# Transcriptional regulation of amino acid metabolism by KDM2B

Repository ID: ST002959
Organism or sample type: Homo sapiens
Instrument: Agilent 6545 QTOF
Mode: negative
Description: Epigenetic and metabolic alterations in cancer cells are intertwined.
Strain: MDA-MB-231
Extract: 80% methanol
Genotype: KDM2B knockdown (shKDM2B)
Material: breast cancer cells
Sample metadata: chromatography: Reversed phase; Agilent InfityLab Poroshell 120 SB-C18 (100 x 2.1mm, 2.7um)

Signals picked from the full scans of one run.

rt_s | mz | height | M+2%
798 | 529.0311 | 1.4e5 | -
798 | 160.9756 | 5.6e4 | -
798 | 311.0127 | 5.4e4 | -
799 | 425.0232 | 8.0e4 | -
800 | 415.0021 | 1.2e5 | -
800 | 477.0179 | 9.7e4 | -
800 | 377.0036 | 9.1e4 | -
800 | 239.0596 | 7.3e4 | -
802 | 348.0873 | 1.6e5 | -
802 | 285.2070 | 9.1e4 | -
802 | 287.1863 | 4.5e4 | -
802 | 394.0932 | 4.2e4 | -
802 | 187.1330 | 2.0e5 | -
802 | 301.1661 | 1.3e5 | -
802 | 549.0189 | 6.1e4 | -
803 | 243.1602 | 1.9e5 | -
803 | 397.0109 | 1.2e5 | -
803 | 283.0008 | 4.9e4 | -
803 | 329.1757 | 4.2e4 | -
804 | 266.1150 | 2.0e5 | -
804 | 458.9900 | 9.7e4 | -
804 | 605.0251 | 4.5e4 | -
804 | 139.0001 | 4.3e4 | -
804 | 615.0265 | 3.8e4 | -
804 | 415.0201 | 1.1e5 | -
804 | 393.0171 | 8.1e4 | -
804 | 269.1393 | 6.3e4 | -
804 | 223.1336 | 3.6e4 | -
805 | 485.0255 | 9.7e4 | -
805 | 541.0303 | 6.8e4 | -
805 | 227.1282 | 5.5e4 | -
806 | 475.0211 | 1.1e5 | -
806 | 374.9896 | 1.5e5 | -
806 | 283.1915 | 6.4e4 | -
806 | 238.0369 | 3.8e4 | -
807 | 322.9932 | 1.5e5 | -
807 | 474.0083 | 3.7e4 | -
807 | 392.9979 | 7.7e4 | -
808 | 325.1484 | 1.4e5 | -
808 | 377.0038 | 9.1e4 | -
808 | 581.0043 | 5.7e4 | -
809 | 531.0103 | 9.2e4 | -
809 | 495.0096 | 8.2e4 | -
809 | 326.9888 | 7.5e4 | -
809 | 287.1506 | 3.9e4 | -
809 | 673.0522 | 3.6e4 | -
810 | 396.9923 | 1.2e5 | -
810 | 485.0052 | 1.2e5 | -
810 | 325.0090 | 8.5e4 | -
810 | 332.9981 | 8.4e4 | -
810 | 607.0241 | 4.7e4 | -
811 | 239.1283 | 3.4e5 | -
811 | 375.0068 | 1.2e5 | -
811 | 439.0019 | 1.1e5 | -
811 | 349.0565 | 6.7e4 | -
811 | 213.1493 | 6.6e4 | -
811 | 613.0109 | 5.4e4 | -
811 | 488.0232 | 4.7e4 | -
811 | 657.0194 | 3.6e4 | -
811 | 449.0239 | 1.5e5 | -
811 | 467.0145 | 1.5e5 | -
811 | 461.0060 | 8.4e4 | -
811 | 525.0189 | 7.2e4 | -
811 | 161.0444 | 5.0e4 | -
811 | 520.0299 | 4.0e4 | -
812 | 505.0111 | 2.4e5 | -
812 | 332.0420 | 1.1e5 | -
812 | 429.0173 | 1.1e5 | -
812 | 573.0184 | 6.2e4 | -
812 | 315.1817 | 5.7e4 | -
812 | 289.0733 | 5.6e4 | -
813 | 273.1710 | 5.8e4 | -
813 | 338.9886 | 9.4e4 | -
814 | 499.0212 | 1.4e5 | -
814 | 102.9553 | 1.2e5 | -
814 | 531.0277 | 1.1e5 | -
814 | 334.9938 | 1.0e5 | -
814 | 376.9855 | 9.7e4 | -
814 | 427.0204 | 8.7e4 | -
814 | 380.9981 | 8.5e4 | -
814 | 615.0100 | 5.0e4 | -
814 | 317.1971 | 4.3e4 | -
814 | 425.0052 | 9.0e4 | -
814 | 457.0308 | 8.3e4 | -
814 | 538.0204 | 4.2e4 | -
815 | 501.0371 | 1.7e5 | -
815 | 565.0124 | 1.2e5 | -
815 | 337.0291 | 8.6e4 | -
815 | 591.0471 | 5.6e4 | -
816 | 485.1927 | 1.7e5 | -
816 | 481.0305 | 1.2e5 | -
816 | 415.0020 | 1.2e5 | -
816 | 243.1603 | 1.1e5 | -
816 | 399.0071 | 1.0e5 | -
816 | 539.0355 | 8.7e4 | -
816 | 559.0401 | 6.8e4 | -
816 | 575.0155 | 6.3e4 | -
816 | 162.9815 | 5.6e4 | -
816 | 599.0360 | 5.2e4 | -
816 | 259.1916 | 4.1e4 | -
816 | 431.0155 | 8.4e4 | -
816 | 525.0565 | 7.7e4 | -
816 | 581.0035 | 5.6e4 | -
817 | 313.1485 | 7.5e4 | -
817 | 607.0607 | 4.6e4 | -
818 | 277.1810 | 6.1e4 | -
819 | 215.1648 | 1.5e5 | -
819 | 299.1870 | 5.2e4 | -
820 | 519.0274 | 2.3e5 | -
820 | 515.0155 | 1.6e5 | -
820 | 547.0206 | 1.4e5 | -
820 | 323.0138 | 1.3e5 | -
820 | 565.0507 | 1.3e5 | -
820 | 355.1762 | 9.4e4 | -
820 | 396.9922 | 8.8e4 | -
820 | 270.1714 | 8.5e4 | -
820 | 407.0139 | 7.7e4 | -
820 | 339.0068 | 7.3e4 | -
820 | 161.0444 | 4.7e4 | -
820 | 345.1479 | 3.9e4 | -
821 | 507.0281 | 9.5e4 | -
821 | 495.0079 | 9.1e4 | -
821 | 431.0324 | 8.7e4 | -
821 | 163.0387 | 4.9e4 | -
821 | 603.0095 | 4.1e4 | -
822 | 563.0166 | 8.7e4 | -
822 | 349.0566 | 8.2e4 | -
822 | 497.0244 | 1.6e5 | -
822 | 427.0203 | 7.6e4 | -
822 | 329.2337 | 4.0e4 | -
823 | 237.1493 | 8.3e4 | -
823 | 293.0456 | 4.8e4 | -
823 | 162.0424 | 4.1e4 | -
824 | 641.0452 | 5.1e4 | -
824 | 244.1376 | 4.2e4 | -
824 | 268.9854 | 3.6e4 | -
825 | 521.0050 | 9.9e4 | -
825 | 513.0180 | 9.5e4 | -
825 | 397.0111 | 9.4e4 | -
825 | 381.0168 | 8.3e4 | -
825 | 243.1602 | 5.6e4 | -
825 | 607.0235 | 4.9e4 | -
825 | 461.0046 | 8.9e4 | -
825 | 691.0426 | 4.1e4 | -
826 | 401.0492 | 2.5e5 | -
826 | 394.9949 | 8.8e4 | -
826 | 311.0131 | 4.1e4 | -
827 | 392.9978 | 8.8e4 | -
827 | 525.0177 | 8.4e4 | -
827 | 400.0523 | 6.9e4 | -
827 | 591.0461 | 5.6e4 | -
827 | 287.0122 | 4.1e4 | -
828 | 565.0120 | 1.2e5 | -
828 | 380.9977 | 8.4e4 | -
829 | 382.9952 | 9.3e4 | -
829 | 267.1602 | 5.4e4 | -
829 | 543.0467 | 9.8e4 | -
829 | 447.0271 | 9.7e4 | -
829 | 406.9948 | 8.0e4 | -
829 | 615.0097 | 6.7e4 | -
830 | 631.0429 | 3.7e4 | -
830 | 623.0352 | 3.6e4 | -
831 | 316.9846 | 8.7e4 | -
831 | 383.0145 | 7.8e4 | -
831 | 571.0409 | 6.2e4 | -
831 | 396.9922 | 9.8e4 | -
831 | 513.0373 | 9.3e4 | -
831 | 338.9885 | 5.4e4 | -
832 | 283.1915 | 1.0e5 | -
832 | 162.9814 | 6.5e4 | -
832 | 607.0612 | 5.6e4 | -
832 | 286.9962 | 3.7e4 | -
833 | 301.1216 | 4.8e4 | -
834 | 313.1485 | 2.4e5 | -
834 | 447.0082 | 9.5e4 | -
834 | 394.9948 | 7.8e4 | -
835 | 360.9909 | 9.9e4 | -
835 | 518.1786 | 8.5e4 | -
835 | 567.0275 | 8.4e4 | -
835 | 377.0039 | 7.2e4 | -
835 | 623.0550 | 3.8e4 | -
835 | 170.8697 | 3.6e4 | -
836 | 533.0415 | 1.5e5 | -
836 | 509.0241 | 9.5e4 | -
836 | 431.0137 | 9.2e4 | -
836 | 595.0222 | 8.5e4 | -
836 | 575.0150 | 6.7e4 | -
836 | 163.0386 | 6.0e4 | -
836 | 299.0147 | 4.4e4 | -
836 | 635.0143 | 4.3e4 | -
836 | 537.0178 | 2.1e5 | -
836 | 327.1640 | 1.8e5 | -
836 | 490.9947 | 1.4e5 | -
836 | 485.0052 | 1.3e5 | -
836 | 447.0271 | 9.8e4 | -
836 | 419.0143 | 9.8e4 | -
836 | 541.0302 | 8.2e4 | -
836 | 545.0264 | 7.6e4 | -
836 | 627.0267 | 7.0e4 | -
836 | 591.0282 | 5.9e4 | -
837 | 452.9985 | 1.2e5 | -
837 | 479.0147 | 1.0e5 | -
837 | 244.9850 | 6.5e4 | -
837 | 301.2021 | 5.6e4 | -
837 | 599.0358 | 5.4e4 | -
837 | 506.0147 | 3.8e4 | -
838 | 187.1330 | 1.1e5 | -
838 | 623.0359 | 3.7e4 | -
838 | 381.0173 | 6.8e4 | -
838 | 295.0604 | 4.9e4 | -
838 | 243.1602 | 4.1e4 | -
839 | 162.0187 | 1.1e5 | -
839 | 322.9933 | 1.0e5 | -
839 | 481.0305 | 1.0e5 | -
839 | 567.0076 | 7.2e4 | -
839 | 336.1458 | 5.8e4 | -
839 | 287.0393 | 4.6e4 | -
840 | 569.0238 | 1.8e5 | -
840 | 551.0325 | 1.8e5 | -
840 | 555.0074 | 1.6e5 | -
840 | 287.2232 | 1.4e5 | -
840 | 354.9999 | 1.2e5 | -
840 | 461.0045 | 8.4e4 | -
840 | 428.9983 | 8.3e4 | -
840 | 257.1759 | 8.1e4 | -
840 | 539.0333 | 7.3e4 | -
840 | 395.0132 | 7.0e4 | -
840 | 339.0074 | 5.9e4 | -
840 | 645.0182 | 4.7e4 | -
840 | 653.0468 | 4.6e4 | -
841 | 416.9979 | 9.3e4 | -
841 | 584.0433 | 3.7e4 | -
842 | 447.0079 | 9.4e4 | -
842 | 457.0105 | 9.4e4 | -
843 | 299.1869 | 8.9e4 | -
843 | 427.0016 | 7.9e4 | -
843 | 545.0424 | 8.5e4 | -
843 | 575.0149 | 6.6e4 | -
843 | 397.0110 | 6.3e4 | -
843 | 269.1759 | 5.4e4 | -
845 | 451.0024 | 9.9e4 | -
845 | 673.0522 | 3.7e4 | -
847 | 286.9965 | 5.0e4 | -
848 | 523.0008 | 1.6e5 | -
848 | 531.0276 | 1.2e5 | -
848 | 503.0157 | 1.0e5 | -
848 | 356.9800 | 7.1e4 | -
848 | 339.2001 | 4.0e4 | -
848 | 565.0119 | 1.3e5 | -
848 | 451.0387 | 1.3e5 | -
848 | 597.0178 | 1.3e5 | -
848 | 419.0138 | 9.7e4 | -
848 | 488.9986 | 8.3e4 | -
848 | 575.0530 | 6.8e4 | -
848 | 595.0209 | 6.5e4 | -
848 | 613.0319 | 5.7e4 | -
848 | 161.0444 | 5.3e4 | -
848 | 659.0337 | 4.4e4 | -
849 | 579.0286 | 1.5e5 | -
849 | 265.1419 | 1.0e5 | -
849 | 585.0183 | 7.5e4 | -
849 | 671.0355 | 4.2e4 | -
850 | 583.0411 | 1.6e5 | -
850 | 173.0269 | 1.4e5 | -
850 | 493.0113 | 1.0e5 | -
850 | 557.0246 | 8.6e4 | -
850 | 553.0125 | 8.3e4 | -
850 | 571.0406 | 6.8e4 | -
850 | 409.1079 | 3.8e4 | -
850 | 587.0139 | 1.5e5 | -
850 | 511.0207 | 9.6e4 | 107
850 | 559.0219 | 9.1e4 | -
850 | 346.1776 | 8.3e4 | -
850 | 289.0732 | 7.1e4 | -
850 | 625.0529 | 6.0e4 | -
850 | 201.0219 | 3.9e4 | -
851 | 424.1187 | 2.6e5 | -
851 | 601.0303 | 1.6e5 | -
851 | 561.0363 | 1.2e5 | -
851 | 428.9984 | 7.2e4 | -
851 | 333.0381 | 5.7e4 | -
851 | 324.9911 | 4.2e4 | -
852 | 263.1650 | 8.1e4 | -
852 | 470.1243 | 5.5e4 | -
852 | 607.0611 | 5.3e4 | -
852 | 545.0419 | 9.6e4 | -
852 | 575.0153 | 6.8e4 | -
852 | 647.0552 | 6.3e4 | -
853 | 407.0138 | 6.1e4 | -
853 | 657.0601 | 5.6e4 | -
853 | 677.0243 | 4.6e4 | -
853 | 267.1154 | 3.9e4 | -
854 | 297.1165 | 1.9e5 | -
854 | 565.0496 | 1.3e5 | -
854 | 517.0117 | 1.2e5 | -
854 | 535.0224 | 8.8e4 | -
854 | 611.0342 | 8.7e4 | -
854 | 384.9918 | 6.7e4 | -
854 | 293.0689 | 4.0e4 | -
854 | 329.1969 | 3.7e4 | -
855 | 300.9914 | 5.0e4 | -
855 | 527.0143 | 9.2e4 | -
855 | 647.0146 | 6.0e4 | -
856 | 451.0024 | 1.1e5 | -
856 | 629.0254 | 9.2e4 | -
856 | 649.0332 | 6.0e4 | -
856 | 617.0262 | 5.9e4 | -
856 | 381.0172 | 5.5e4 | -
856 | 570.0269 | 4.0e4 | -
856 | 267.0102 | 3.9e4 | -
856 | 459.2024 | 3.9e4 | -
856 | 301.1662 | 3.8e4 | -
856 | 355.0204 | 9.4e4 | -
856 | 287.2233 | 9.3e4 | -
856 | 595.0414 | 7.6e4 | -
856 | 244.9849 | 5.8e4 | -
857 | 339.1632 | 1.3e5 | -
857 | 525.0175 | 8.6e4 | -
857 | 645.0383 | 4.1e4 | -
859 | 453.2867 | 1.4e5 | -
859 | 509.0051 | 7.1e4 | -
860 | 201.1491 | 2.5e5 | -
860 | 571.0405 | 7.1e4 | -
860 | 429.0167 | 7.0e4 | -
860 | 595.0214 | 6.8e4 | -
860 | 539.0152 | 6.0e4 | -
860 | 361.0100 | 5.6e4 | -
860 | 333.0181 | 5.0e4 | -
860 | 259.1916 | 4.8e4 | -
860 | 633.0371 | 1.1e5 | -
860 | 563.0331 | 1.0e5 | -
860 | 535.0020 | 8.3e4 | -
860 | 577.0121 | 7.6e4 | -
860 | 603.0075 | 5.9e4 | -
860 | 607.0605 | 5.3e4 | -
861 | 615.0485 | 9.8e4 | -
861 | 513.0180 | 9.4e4 | -
861 | 543.0467 | 8.4e4 | -
861 | 593.0453 | 7.9e4 | -
861 | 227.1647 | 6.9e4 | -
861 | 591.0282 | 6.3e4 | -
861 | 639.0286 | 6.1e4 | -
861 | 419.0140 | 8.2e4 | -
861 | 395.2444 | 7.9e4 | -
861 | 509.0241 | 7.2e4 | -
861 | 384.9918 | 5.8e4 | -
861 | 329.0040 | 4.1e4 | -
862 | 380.9975 | 5.5e4 | -
863 | 163.0387 | 6.8e4 | -
863 | 372.9905 | 1.0e5 | -
864 | 535.0207 | 7.8e4 | -
864 | 397.0108 | 5.5e4 | -
864 | 395.0128 | 5.3e4 | -
864 | 301.0122 | 4.5e4 | -
864 | 727.0229 | 4.0e4 | -
864 | 615.0090 | 8.1e4 | -
864 | 647.0553 | 7.2e4 | -
864 | 352.9845 | 4.9e4 | -
864 | 627.0258 | 4.7e4 | -
865 | 465.0179 | 9.9e4 | -
865 | 488.9987 | 8.3e4 | -
865 | 357.2285 | 5.2e4 | -
865 | 351.0478 | 5.1e4 | -
865 | 349.0563 | 7.7e4 | -
865 | 509.0051 | 7.0e4 | -
865 | 301.1216 | 6.6e4 | -
865 | 283.1915 | 6.6e4 | -
866 | 447.1346 | 1.2e5 | -
866 | 333.0376 | 4.9e4 | -
866 | 390.2396 | 9.3e4 | -
866 | 161.0445 | 5.5e4 | -
866 | 331.2488 | 4.4e4 | -
867 | 453.2867 | 2.2e5 | -
867 | 241.1445 | 6.1e4 | -
867 | 291.1602 | 5.4e4 | -
868 | 350.0521 | 9.3e4 | -
868 | 160.9753 | 4.5e4 | -
868 | 327.1640 | 1.5e5 | -
868 | 229.1807 | 7.4e4 | -
868 | 540.9918 | 7.2e4 | -
869 | 571.0410 | 6.1e4 | -
869 | 249.1497 | 5.3e4 | -
869 | 213.1493 | 4.4e4 | -
869 | 595.0418 | 7.1e4 | -
869 | 428.9983 | 6.5e4 | -
869 | 607.0207 | 6.0e4 | -
869 | 649.0320 | 4.3e4 | -
870 | 405.0169 | 1.0e5 | -
870 | 293.1399 | 6.3e4 | -
870 | 539.0152 | 6.1e4 | -
870 | 595.0219 | 5.7e4 | -
870 | 333.0806 | 5.6e4 | -
870 | 286.9962 | 4.5e4 | -
870 | 645.0380 | 4.5e4 | -
870 | 430.9944 | 6.9e4 | -
870 | 475.0012 | 6.2e4 | -
871 | 575.0153 | 7.3e4 | -
871 | 351.1817 | 6.8e4 | -
871 | 699.0282 | 3.9e4 | -
871 | 329.1969 | 7.6e4 | -
